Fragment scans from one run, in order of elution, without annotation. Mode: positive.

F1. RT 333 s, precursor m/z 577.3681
289.1944:3 505.3363:100 506.3395:30 507.3414:5

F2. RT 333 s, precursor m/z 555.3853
59.0579:3 85.0350:2 85.0678:2 103.0801:22 117.0959:7 131.0751:100 132.0781:7 144.1068:2 163.1521:2 166.0934:4 175.1373:5 189.1167:3 213.1620:2 277.0923:5 333.2107:2 455.3158:10 456.3136:3 523.3498:2 553.2474:3 553.3392:2

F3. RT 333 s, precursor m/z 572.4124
103.0806:16 117.0967:7 131.0751:100 132.0785:10 175.1369:4 189.1164:8 247.1572:4 505.3369:59

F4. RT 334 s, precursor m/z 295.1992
95.0544:2 95.0924:3 123.0490:100 124.0517:6 125.0574:2 133.0568:4 134.0634:3 137.0645:7 145.0719:3 149.0643:5 151.0792:3 154.0790:8 163.0819:7 165.0935:2 173.0899:3 174.0960:15 191.0661:2 203.1167:10 209.0699:2 232.1373:3 249.1020:5 249.1877:3 277.1810:4

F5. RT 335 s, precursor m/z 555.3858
59.0558:3 85.0345:3 85.0707:3 103.0803:22 117.0974:3 121.1061:3 122.0312:3 130.0546:5 131.0747:100 132.0779:5 144.1056:4 145.1068:2 164.0410:6 175.1374:3 189.1177:3 191.1828:3 277.0932:4 335.2263:5 428.2848:2 455.3177:6 553.2891:2

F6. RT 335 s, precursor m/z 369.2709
79.0604:21 93.0737:21 95.0904:37 107.0906:24 109.1071:40 110.0757:19 119.0920:27 121.1060:44 133.1052:55 135.1213:22 137.1012:16 145.1050:32 147.1197:39 149.1017:26 157.1094:23 159.1224:70 161.1402:30 169.1065:24 173.1362:26 185.1357:25 191.1116:23 199.1543:41 213.1648:21 227.1796:19 238.0067:16 241.1615:17 253.1935:16 261.1932:21 334.3128:60 337.2549:16 351.3398:43 355.2671:100 367.2502:24

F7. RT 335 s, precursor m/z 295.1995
81.0744:8 95.0913:7 105.0740:3 109.1073:4 119.0916:3 121.1056:3 123.0490:100 124.0522:11 131.0025:3 133.0216:5 133.0565:5 133.1052:3 134.0637:5 135.1209:5 137.0657:5 145.0750:4 145.1036:3 149.0651:8 151.0306:4 151.0836:5 151.1188:5 153.0728:5 154.0811:12 160.0597:3 163.0811:14 170.0683:4 174.0955:24 191.0634:6 203.1149:16 217.0234:3 232.1358:5 249.1044:6 249.1873:4 277.1831:9

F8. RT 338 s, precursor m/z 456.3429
81.0762:8 85.0341:94 86.0378:7 93.0752:8 95.0910:14 107.0902:16 109.1065:11 119.0909:9 121.1061:39 133.1062:14 135.1218:45 137.1015:7 144.1066:36 145.1070:10 147.1209:19 149.1008:22 149.1367:18 151.1154:8 159.1216:12 161.1369:18 165.1313:13 175.1520:8 177.1309:6 195.1430:6 241.1985:13 249.2257:7 259.2089:19 263.0837:6 277.2197:100 278.2231:24 351.2533:10 361.2408:26 362.2454:8 379.2517:36 380.2571:11 449.2585:11

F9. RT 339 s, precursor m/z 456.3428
81.0757:8 85.0342:100 86.0379:5 93.0755:6 95.0907:10 107.0907:7 109.1058:8 119.0902:5 121.1060:35 123.1219:5 125.1016:5 133.1058:10 135.1218:29 144.1067:28 145.1068:7 147.1214:11 149.1008:16 149.1368:15 151.1174:6 159.1213:7 161.1373:10 163.1167:5 165.1325:11 175.1527:7 189.1324:5 195.1428:5 231.2143:5 241.1979:7 249.2251:7 259.2096:14 277.2200:61 278.2231:15 351.2564:6 361.2407:14 379.2515:20 380.2538:5

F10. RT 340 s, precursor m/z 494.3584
85.0335:55 95.0911:5 109.1057:7 119.0901:5 123.0487:83 124.0508:7 133.1064:6 135.1212:5 137.0655:5 144.1068:17 149.0637:6 149.1009:52 150.1053:7 151.0791:5 151.1153:6 157.1059:5 159.1210:6 161.1389:6 163.0795:8 165.0965:6 173.1355:5 189.1323:16 190.1352:4 203.1477:4 213.1721:4 255.1736:5 305.2519:17 306.2542:6 333.2453:100 334.2480:21 335.2542:5 351.2584:4 435.2773:22 436.2779:5 491.3377:10 492.3372:12

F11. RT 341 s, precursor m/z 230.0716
115.0594:4 128.0674:3 129.0736:6 130.0336:13 141.0744:5 144.0843:3 147.0303:7 155.0686:2 156.0862:8 158.0645:44 159.0299:4 159.0710:3 166.0694:3 167.0773:3 168.0501:3 168.0819:3 169.0559:43 170.0611:5 171.0662:3 174.0413:25 175.0271:3 175.0458:4 182.0656:3 184.0266:3 184.0798:3 185.0463:2 186.0413:6 196.0805:4 197.0858:10 202.0364:100 202.0717:8 203.0402:8 204.0370:4 215.0416:5

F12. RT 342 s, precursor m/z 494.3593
85.0333:35 95.0903:21 107.0917:14 111.0497:10 119.0917:24 123.0486:70 126.0252:12 135.1226:16 137.0646:11 144.1078:15 145.1050:11 147.1209:19 149.0664:11 149.1011:74 151.0802:15 159.1204:13 161.1381:13 165.0978:14 171.1204:12 175.1159:11 177.0938:13 189.1321:53 203.1149:10 203.1492:18 241.1624:11 255.1718:11 305.2538:23 333.2456:100 334.2529:25 360.2918:14 435.2818:25 449.2622:14 465.2493:12 491.2865:18 491.3404:35 492.3337:19

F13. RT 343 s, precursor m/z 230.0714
115.0583:4 128.0633:2 129.0742:3 130.0340:16 130.0674:4 140.0535:3 141.0639:2 142.0735:3 143.0552:6 147.0292:4 154.0682:2 155.0603:2 156.0867:8 157.0888:2 158.0653:43 159.0699:5 168.0856:2 169.0563:37 169.0927:2 170.0635:7 174.0417:23 175.0222:3 182.0648:2 184.0283:3 184.0801:5 186.0422:5 196.0794:7 197.0894:3 202.0368:90 202.0726:10 203.0384:9 204.0322:3 215.0434:11 230.0674:100

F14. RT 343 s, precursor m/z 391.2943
95.0909:24 105.0750:24 107.0915:25 109.0695:15 119.0908:18 121.1075:31 131.0887:18 133.1072:41 135.1219:17 145.1056:41 147.1212:59 149.1365:17 157.1059:15 159.1216:61 161.1366:57 173.1364:15 185.1376:18 187.1531:29 199.1528:39 201.1681:52 211.1507:25 213.1673:33 215.1835:61 229.1634:16 309.2613:53 319.2467:15 327.2720:62 328.2754:20 335.2393:17 337.2555:59 338.2565:16 353.2500:50 355.2662:100 356.2688:33 371.2614:31 373.2766:38

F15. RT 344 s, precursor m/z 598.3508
130.0691:4 135.1245:3 146.0642:35 147.0700:6 159.0968:8 159.1214:5 161.1374:4 162.0600:100 163.0632:9 175.1510:4 185.1355:3 188.0740:24 189.0792:4 190.0536:42 191.0560:4 205.1008:24 206.1031:4 208.0647:62 209.0661:7 209.1361:6 213.1657:4 227.1462:7 295.2453:3 319.2457:12 337.2542:35 338.2606:11 353.2480:4 355.2650:17 356.2684:6 457.2563:12 458.2650:5 462.2696:19 463.2732:5 541.3452:21 542.3532:7 595.3443:4

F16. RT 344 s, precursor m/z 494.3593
85.0341:55 86.0362:3 95.0903:3 109.1072:2 111.0491:4 123.0492:93 124.0524:8 137.0653:5 144.1067:15 145.1100:2 147.0491:2 149.0638:5 149.1005:3 151.0799:2 163.0792:4 165.0966:3 305.2505:21 306.2542:6 315.2370:3 333.2457:100 334.2489:25 335.2513:4 351.2572:3 357.2455:2 399.2566:3 435.2770:22 436.2816:8

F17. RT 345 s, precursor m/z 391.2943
95.0903:14 105.0747:19 107.0912:16 109.0698:15 109.1057:13 119.0900:17 121.1066:14 131.0900:17 133.1058:30 135.1214:18 145.1057:26 147.1208:37 149.1370:16 159.1216:61 161.1367:34 173.1373:22 175.1524:13 185.1375:13 187.1516:11 199.1518:25 201.1672:15 211.1522:12 213.1678:19 215.1827:22 227.1825:11 229.1634:12 309.2599:22 327.2707:28 335.2399:18 337.2552:22 338.2574:11 353.2483:21 355.2662:100 356.2676:24 371.2598:20 373.2750:20

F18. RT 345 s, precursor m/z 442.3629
81.0763:5 83.0918:5 85.0339:100 86.0371:5 93.0763:3 95.0910:9 97.1063:6 105.0747:2 107.0905:4 109.1067:8 111.1227:2 119.0905:3 121.1064:6 123.1216:4 133.1060:5 135.1224:6 137.1005:3 137.1374:2 144.1068:26 145.1081:4 147.1207:6 149.1005:6 149.1376:5 151.1171:3 157.0548:2 161.1366:4 163.1517:3 175.1518:4 179.1462:2 245.2309:4 255.1654:2 263.2410:9 264.2433:2 269.1805:4 283.1945:3 365.2732:6

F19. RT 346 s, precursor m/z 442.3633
81.0757:3 83.0909:3 85.0342:100 86.0367:5 95.0907:6 97.1064:5 105.0756:2 107.0909:4 109.1067:6 111.1229:2 119.0910:2 121.1045:6 123.1219:3 133.1053:3 135.1212:4 137.1375:2 139.1167:2 144.1063:19 145.1073:3 147.1211:4 149.1003:5 149.1374:5 157.0545:2 161.1376:4 163.1512:3 175.1531:3 189.1311:3 245.2311:3 255.1642:3 263.2406:6 365.2723:4

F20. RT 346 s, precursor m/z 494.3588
85.0342:45 95.0912:3 109.1066:2 111.0494:4 123.0489:74 123.1208:2 124.0518:5 137.0656:3 144.1071:12 145.1066:3 147.0490:3 149.0633:4 149.1006:7 163.0803:4 165.0948:4 189.1334:3 305.2506:22 306.2551:4 315.2361:2 333.2457:100 334.2485:25 335.2517:3 351.2550:4 357.2501:3 371.2587:2 435.2767:22 436.2782:6

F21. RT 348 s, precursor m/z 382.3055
69.0779:10 81.0750:9 85.0341:100 93.0766:6 95.0902:6 105.0755:9 107.0903:12 109.1058:51 110.1070:7 119.0896:8 121.1063:14 123.1218:38 133.1060:8 135.1210:16 137.1007:5 139.1181:8 144.1062:43 145.1073:7 147.1230:10 149.1391:7 151.1178:8 153.1309:15 163.1536:8 171.0715:6 177.1681:5 185.0881:5 185.1395:5 203.1814:7 241.1463:6 255.1662:18 267.1606:7 282.0317:11 323.2236:6 365.2819:6 365.3278:6 371.2128:5

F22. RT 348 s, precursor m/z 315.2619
67.0605:25 79.0604:22 81.0760:82 83.0921:11 85.0702:9 91.0588:12 93.0751:31 95.0907:100 96.0941:9 97.0690:8 97.1059:10 105.0750:20 107.0904:39 109.1062:91 111.0847:9 119.0906:24 121.1065:40 123.1219:31 131.0904:18 133.1053:32 135.1216:40 137.1367:16 145.1053:18 147.1207:28 149.1375:25 155.1111:22 159.1216:12 161.1370:26 163.1164:9 163.1533:11 173.1237:17 173.1355:20 187.1522:11 243.2152:9 261.2241:28 279.2360:25

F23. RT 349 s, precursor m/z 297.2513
67.0601:11 79.0608:21 81.0756:68 83.0908:9 91.0604:24 93.0745:35 95.0906:100 96.0949:9 97.0712:15 97.1063:17 105.0750:34 107.0899:42 109.1069:59 119.0920:20 121.1068:41 123.1215:19 125.1000:8 131.0899:16 133.1061:35 135.0842:7 135.1216:28 137.1371:7 145.1065:10 147.1197:15 149.1013:15 149.1375:24 151.1168:17 153.1327:10 159.1223:11 161.1373:12 163.1160:14 163.1515:9 173.1348:9 179.1426:8 261.2268:22 279.2369:23

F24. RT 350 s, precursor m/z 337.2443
81.0752:13 105.0754:14 109.1070:12 124.1149:10 133.1038:13 136.0585:14 145.1055:17 147.1206:13 159.1228:12 175.1524:11 199.1486:10 281.2471:11 321.2575:23 335.2227:100

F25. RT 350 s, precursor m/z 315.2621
67.0608:20 79.0601:20 81.0757:63 83.0912:8 91.0596:14 93.0757:34 95.0909:100 97.0703:10 105.0753:19 107.0901:31 109.1062:75 119.0907:24 121.1062:35 123.0843:6 123.1215:23 131.0905:20 133.1059:22 135.1217:39 137.1003:10 137.1367:9 145.1053:17 147.1212:19 149.1010:9 149.1368:16 151.1143:6 153.1335:7 155.1108:13 159.1220:15 161.1374:17 163.1513:7 173.1219:15 175.1543:8 187.1510:7 243.2147:7 261.2238:17 279.2331:16

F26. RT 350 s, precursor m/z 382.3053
70.0728:8 81.0751:10 85.0334:100 93.0758:9 95.0911:18 97.1073:13 105.0745:24 107.0911:9 109.1059:57 121.1055:15 123.1233:43 133.1074:11 135.1205:18 137.1407:14 139.1152:12 143.0907:10 144.1066:56 145.1062:16 147.1184:11 149.1378:11 151.0796:18 154.0820:9 161.1356:14 165.1317:12 175.1494:12 187.1500:8 197.1375:8 208.1401:8 241.1469:14 253.1463:13 255.1631:27 320.2947:10 323.2263:9 339.2295:9 348.2933:15 365.3166:20

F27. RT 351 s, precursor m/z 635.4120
131.0755:3 563.3779:100 564.3815:33 565.3817:6

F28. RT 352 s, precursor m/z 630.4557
103.0808:14 117.0953:6 131.0750:100 132.0790:8 175.1368:5 189.1165:12 247.1573:5 279.2381:3 305.1984:3 563.3781:43

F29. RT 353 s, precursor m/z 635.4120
131.0748:3 563.3781:100 564.3800:31 565.3853:5

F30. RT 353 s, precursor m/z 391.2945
105.0745:6 107.0901:8 109.1067:8 119.0905:6 121.1056:8 131.0900:8 133.1060:9 135.1209:6 145.1058:51 146.1091:7 147.1215:15 149.1373:22 159.1218:11 161.1366:12 163.1523:6 173.1370:6 185.1369:8 187.1518:6 199.1519:21 201.1681:16 213.1672:17 215.1830:21 227.1466:7 227.1833:11 245.1573:9 259.1726:5 261.1890:5 309.2608:100 310.2640:24 319.2449:8 327.2705:5 337.2554:24 338.2593:7 355.2657:57 356.2696:17 373.2755:9

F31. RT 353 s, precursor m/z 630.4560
103.0803:16 117.0954:7 131.0748:100 132.0765:10 175.1369:7 189.1150:11 190.1186:3 247.1569:5 305.2013:4 563.3765:49 613.4225:2

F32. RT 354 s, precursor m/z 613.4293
99.0852:3 103.0807:21 115.0800:2 117.0961:12 121.1056:3 131.0751:100 132.0776:11 145.1066:2 149.0870:2 162.0582:4 175.1380:7 189.1174:6 247.1700:2 309.2584:4 355.2672:8 357.2755:2 373.2751:3 413.2650:2 445.2032:2 596.3658:2 611.3132:2

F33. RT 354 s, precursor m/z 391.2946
95.0916:6 105.0751:7 107.0907:9 109.1060:7 119.0904:8 121.1061:8 131.0909:6 133.1060:13 135.1215:8 145.1059:62 146.1093:8 147.1216:17 149.1372:23 157.1057:6 159.1211:15 161.1369:13 173.1364:7 185.1371:8 187.1519:9 199.1522:23 201.1680:19 213.1681:19 215.1831:22 227.1470:7 227.1828:12 245.1579:9 259.1728:6 309.2612:100 310.2643:26 319.2458:9 327.2722:6 337.2556:24 338.2601:7 355.2663:55 356.2694:13 373.2760:6

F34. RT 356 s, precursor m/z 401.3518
81.0754:11 93.0762:14 95.0914:17 105.0747:11 107.0914:34 109.1063:29 119.0907:21 121.1057:26 123.1224:19 127.1171:23 131.0895:13 133.1062:34 135.1216:56 145.1051:16 147.1218:50 148.1255:11 149.1368:35 159.1214:23 161.1372:54 163.1534:22 173.1376:13 175.1519:24 177.1674:16 187.1512:23 189.1665:31 201.1673:34 203.1827:30 215.1838:37 229.1990:18 243.2168:13 255.2135:19 297.2602:22 365.3238:33 366.3279:11 383.3344:100 384.3381:21

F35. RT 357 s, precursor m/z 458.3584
81.0753:8 85.0340:45 95.0909:11 109.1045:6 119.0910:6 121.1067:13 123.1205:7 133.1074:13 135.1228:8 137.1375:5 144.1087:8 145.1067:6 147.1220:5 149.1013:14 151.0818:5 159.1230:7 161.1361:7 163.0780:5 165.0954:6 171.1206:5 177.1692:5 233.2334:7 251.2392:5 261.2287:6 279.2331:7 315.2556:26 316.2595:7 353.2736:11 414.2716:27 415.2767:6 439.2893:5 439.3344:5 447.2469:6 455.2899:5 456.3438:6 458.3518:100

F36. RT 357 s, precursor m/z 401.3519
93.0740:10 95.0912:22 105.0744:14 107.0906:29 109.1064:32 119.0901:27 121.1061:45 123.1215:17 127.1162:32 131.0899:11 133.1060:37 135.1218:64 145.1056:19 147.1213:59 149.1361:42 151.1518:12 159.1215:33 161.1375:66 163.1520:21 173.1375:16 175.1534:39 177.1676:17 187.1522:34 189.1685:38 201.1674:48 203.1826:29 215.1838:32 217.1986:12 229.1972:18 243.2148:19 255.2156:20 297.2602:21 355.3412:11 365.3230:34 383.3329:100 384.3376:23

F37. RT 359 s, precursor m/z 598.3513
145.1053:2 146.0647:62 147.0667:6 147.1208:3 159.1215:2 162.0596:83 163.0625:7 190.0538:59 191.0572:10 199.1515:3 208.0643:100 209.0674:13 209.1342:3 213.1677:3 227.1447:3 227.1821:3 245.1574:6 247.1720:3 319.2419:4 337.2558:6 338.2587:2 355.2661:75 356.2679:22 357.2733:2 373.2755:3 462.2683:7 463.2687:2 596.3392:2

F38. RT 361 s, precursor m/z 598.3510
145.1046:3 146.0646:78 147.0681:10 147.1207:3 159.1212:4 161.1391:2 162.0594:96 163.0615:8 190.0537:78 191.0562:9 199.1515:2 208.0648:100 209.0676:12 213.1676:2 245.1558:5 247.1733:3 255.2152:2 319.2445:3 337.2559:7 355.1982:2 355.2666:95 356.2701:27 357.2721:5 373.2742:3 462.2706:5 463.2667:2

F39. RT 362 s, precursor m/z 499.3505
95.0928:13 109.1073:12 123.0507:10 135.1270:10 146.0655:15 151.1182:12 159.0922:11 159.1210:11 165.0931:17 167.1122:12 175.1537:12 183.1224:10 188.0751:29 189.1366:10 249.1612:11 333.2398:10 337.2560:12 353.2023:19 367.2226:12 368.2206:16 377.1992:10 385.2307:14 409.3515:10 431.2660:10 437.3073:17 496.2751:12 496.3195:10 497.3235:100

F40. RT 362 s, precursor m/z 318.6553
81.0785:5 93.0771:5 95.0915:14 105.0768:12 107.0903:18 119.0896:9 120.0930:6 134.1114:6 135.1201:10 145.1047:11 146.0676:5 147.1222:14 159.1210:17 161.1375:6 171.1217:10 183.1219:5 199.1510:10 202.0199:16 204.0024:25 210.0488:18 213.1695:14 218.0160:6 220.0330:16 222.0118:45 228.0553:13 229.1630:5 238.0417:24 239.1842:8 240.0207:13 246.0132:10 247.1739:6 256.0523:22 264.0212:44 282.0323:100 283.0356:9 300.0407:11

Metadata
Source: Mus musculus
Acquired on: impact
Run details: time: day 7 post-infection; material: feces; health: healthy; method: LC-MS C18 positive ESI, maXis Impact; infection phase: post; latitude and longitude as deposited: 32.84 N, 117.26 W; extract: 50% methanol; treatment: uninfected control
Accession: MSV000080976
